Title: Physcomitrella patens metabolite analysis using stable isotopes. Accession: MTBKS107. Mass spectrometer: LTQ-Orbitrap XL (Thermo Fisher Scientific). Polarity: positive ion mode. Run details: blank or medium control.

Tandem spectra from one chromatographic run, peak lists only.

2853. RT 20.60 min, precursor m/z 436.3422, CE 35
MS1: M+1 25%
(390.9622 100)

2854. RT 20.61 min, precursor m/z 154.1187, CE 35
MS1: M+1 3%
(56.9163 9)|(68.9436 13)|(71.0994 16)|(92.1191 7)|(92.9062 7)|(93.9374 10)|(95.0604 18)|(108.1144 6)|(109.9259 100)|(112.1178 28)|(113.0367 73)|(114.0957 28)|(124.8669 6)|(125.9370 29)|(126.9750 5)|(131.1764 7)|(136.0720 39)|(136.9508 18)|(142.8747 6)|(145.0915 22)

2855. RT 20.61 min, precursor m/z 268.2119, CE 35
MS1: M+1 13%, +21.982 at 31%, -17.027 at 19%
(223.1713 100)|(227.0079 16)|(250.1846 10)|(251.1216 4)|(252.9164 11)

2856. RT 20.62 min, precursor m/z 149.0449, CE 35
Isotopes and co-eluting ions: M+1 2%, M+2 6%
(121.0619 6)|(131.0929 3)|(133.0924 100)

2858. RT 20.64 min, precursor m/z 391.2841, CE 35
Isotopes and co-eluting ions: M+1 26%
(149.0413 100)|(149.9639 5)|(167.0452 25)|(260.0594 9)|(278.8895 31)|(279.9562 3)|(327.0279 3)|(347.1524 2)|(348.9030 4)|(349.9280 3)|(373.4206 2)|(374.0954 2)

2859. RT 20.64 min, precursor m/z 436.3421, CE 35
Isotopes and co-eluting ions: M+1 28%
(149.1220 3)|(390.4367 15)|(391.0620 100)|(394.9819 2)|(418.0771 3)

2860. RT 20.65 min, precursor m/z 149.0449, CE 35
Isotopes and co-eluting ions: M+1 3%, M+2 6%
(93.1319 2)|(107.1016 3)|(121.1273 4)|(131.0519 2)|(132.9754 100)

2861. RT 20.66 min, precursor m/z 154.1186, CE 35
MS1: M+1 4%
(56.9465 11)|(69.0554 15)|(71.0641 30)|(74.0497 4)|(82.9488 5)|(90.0878 8)|(91.1248 13)|(92.0014 13)|(98.0363 5)|(110.0106 100)|(111.1335 9)|(113.0555 94)|(126.0528 20)|(132.1497 16)|(134.1085 21)|(136.0464 48)|(142.0320 14)|(145.0301 21)|(146.9224 14)

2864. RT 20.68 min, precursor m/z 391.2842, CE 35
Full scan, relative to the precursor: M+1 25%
(149.1065 100)|(150.1125 5)|(167.0506 25)|(278.9614 36)|(279.9909 4)|(327.2548 3)|(347.0874 5)|(349.9460 3)|(372.9845 2)

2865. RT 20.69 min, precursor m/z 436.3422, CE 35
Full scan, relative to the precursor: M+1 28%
(149.1284 3)|(279.0617 3)|(391.1065 100)

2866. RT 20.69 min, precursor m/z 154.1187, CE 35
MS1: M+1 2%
(57.0670 2)|(68.9753 6)|(71.0663 35)|(92.0380 4)|(93.0707 6)|(94.9812 9)|(96.0139 7)|(97.0833 4)|(100.9601 4)|(108.0608 6)|(110.0381 83)|(111.0985 3)|(112.1155 31)|(113.1145 100)|(113.9433 8)|(128.1015 3)|(131.0159 4)|(132.8659 7)|(136.9912 7)|(142.0427 24)|(145.0786 4)

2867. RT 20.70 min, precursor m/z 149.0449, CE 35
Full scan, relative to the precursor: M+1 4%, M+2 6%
(107.1373 3)|(131.1675 3)|(133.0399 100)

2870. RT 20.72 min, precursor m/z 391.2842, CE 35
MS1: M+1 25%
(149.0502 100)|(150.0742 4)|(167.0887 18)|(259.1379 3)|(259.8672 3)|(279.0966 33)|(280.0659 2)|(309.3314 3)|(345.0007 3)|(347.2006 2)|(349.9999 3)|(372.0455 3)|(373.1614 3)

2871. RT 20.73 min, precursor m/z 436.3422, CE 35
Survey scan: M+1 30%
(355.0649 2)|(391.1235 100)|(394.8891 3)

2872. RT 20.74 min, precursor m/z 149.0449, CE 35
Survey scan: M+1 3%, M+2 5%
(107.1438 4)|(121.1103 7)|(131.1666 3)|(133.0318 100)

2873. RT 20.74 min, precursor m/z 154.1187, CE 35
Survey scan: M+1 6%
(68.9505 6)|(70.9206 31)|(89.0858 8)|(96.0761 8)|(97.0944 19)|(109.0022 12)|(109.9533 78)|(113.0589 100)|(114.0438 29)|(122.0249 5)|(125.1410 12)|(126.0096 26)|(127.0436 2)|(127.9802 3)|(131.8708 7)|(136.1698 81)|(136.9816 12)|(138.0378 15)|(139.0791 4)|(140.8785 2)|(150.0859 6)

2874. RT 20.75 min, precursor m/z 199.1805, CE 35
(72.0552 2)|(74.0519 66)|(127.0071 3)|(153.0677 3)|(155.1302 2)|(157.9617 100)|(163.1507 2)|(171.0572 2)|(181.0026 18)

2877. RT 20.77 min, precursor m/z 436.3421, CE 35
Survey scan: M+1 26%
(390.9660 100)|(417.9789 2)

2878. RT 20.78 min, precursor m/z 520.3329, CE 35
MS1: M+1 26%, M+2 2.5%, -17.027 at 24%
(397.2012 2)|(502.1723 2)|(503.2219 100)

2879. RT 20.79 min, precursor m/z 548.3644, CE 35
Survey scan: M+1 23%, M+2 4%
(177.0997 3)|(221.0681 2)|(264.9872 4)|(309.0233 3)|(353.0818 3)|(415.2213 4)|(459.2010 4)|(503.2889 100)|(530.0703 3)

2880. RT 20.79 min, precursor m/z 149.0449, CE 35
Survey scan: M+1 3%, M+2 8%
(107.1105 2)|(120.9876 6)|(131.1015 3)|(133.0185 100)

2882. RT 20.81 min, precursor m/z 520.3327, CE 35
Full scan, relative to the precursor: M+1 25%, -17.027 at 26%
(503.1771 100)|(504.2079 21)

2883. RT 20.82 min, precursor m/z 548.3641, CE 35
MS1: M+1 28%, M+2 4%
(177.1786 3)|(221.1037 2)|(265.1747 2)|(353.2206 3)|(415.2247 5)|(459.2251 3)|(485.1643 2)|(503.1449 100)

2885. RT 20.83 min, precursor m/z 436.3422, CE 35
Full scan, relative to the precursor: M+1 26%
(390.9281 100)

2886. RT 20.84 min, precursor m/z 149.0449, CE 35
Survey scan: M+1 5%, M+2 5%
(121.1194 3)|(131.0993 3)|(133.0347 100)

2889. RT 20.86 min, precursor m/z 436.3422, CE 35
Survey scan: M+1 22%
(355.0548 4)|(373.1074 2)|(390.4735 23)|(391.1225 100)

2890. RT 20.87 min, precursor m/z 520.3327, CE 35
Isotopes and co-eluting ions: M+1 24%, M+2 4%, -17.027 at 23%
(503.3027 100)

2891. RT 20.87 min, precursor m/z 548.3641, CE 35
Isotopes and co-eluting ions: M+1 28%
(264.9954 3)|(309.1381 5)|(371.1660 2)|(485.0344 3)|(503.2371 100)

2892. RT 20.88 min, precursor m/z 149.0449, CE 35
(107.1444 4)|(121.1415 4)|(133.0288 100)

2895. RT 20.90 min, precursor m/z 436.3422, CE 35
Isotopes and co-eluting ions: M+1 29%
(354.7415 3)|(391.1659 100)|(394.8470 3)|(417.7671 5)
